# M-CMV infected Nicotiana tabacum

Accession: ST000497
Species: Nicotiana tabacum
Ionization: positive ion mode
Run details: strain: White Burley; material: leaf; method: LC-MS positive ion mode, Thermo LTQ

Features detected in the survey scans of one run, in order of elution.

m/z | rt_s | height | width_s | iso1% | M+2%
380.0 | 167 | 1.3e4 | 2 | - | -
378.1 | 167 | 1.3e4 | 1 | - | -
536.9 | 167 | 1.2e4 | 3 | - | -
579.3 | 167 | 1.1e4 | 4 | - | -
160.2 | 167 | 2.4e4 | 6 | - | -
500.2 | 167 | 2.0e4 | 3 | - | -
445.8 | 167 | 1.8e4 | 3 | - | -
283.2 | 167 | 1.8e4 | 4 | - | -
464.1 | 167 | 1.6e4 | 4 | - | -
285.1 | 167 | 1.4e4 | 5 | - | -
487.1 | 167 | 1.2e4 | 5 | - | -
438.4 | 167 | 1.2e4 | 3 | - | -
657.1 | 167 | 1.1e4 | 3 | - | -
608.3 | 167 | 1.1e4 | 3 | - | -
362.0 | 167 | 1.1e4 | 2 | - | -
439.4 | 167 | 1.1e4 | 4 | - | -
376.1 | 168 | 1.8e4 | 4 | - | -
445.2 | 168 | 1.8e4 | 5 | - | -
638.5 | 168 | 1.3e4 | 2 | - | -
368.3 | 168 | 1.1e4 | 4 | - | -
195.1 | 168 | 5.1e4 | 8 | - | -
194.1 | 168 | 4.5e4 | 3 | - | -
295.9 | 168 | 3.4e4 | 5 | - | -
427.5 | 168 | 3.4e4 | 2 | - | -
282.2 | 168 | 2.2e4 | 2 | - | -
440.4 | 168 | 1.8e4 | 6 | - | -
366.1 | 168 | 1.1e4 | 6 | - | -
442.1 | 168 | 1.0e4 | 3 | - | -
321.0 | 169 | 3.1e4 | 3 | - | -
374.1 | 169 | 2.6e4 | 2 | - | -
358.3 | 169 | 2.4e4 | 2 | - | -
353.2 | 169 | 1.9e4 | 3 | - | -
578.7 | 169 | 1.7e4 | 4 | - | -
434.1 | 169 | 1.6e4 | 9 | - | -
325.2 | 169 | 1.0e4 | 3 | - | -
424.2 | 169 | 2.3e4 | 2 | - | -
291.0 | 169 | 2.0e4 | 2 | - | -
429.2 | 169 | 1.9e4 | 3 | - | -
314.0 | 169 | 1.2e4 | 4 | - | -
452.1 | 169 | 1.0e4 | 5 | - | -
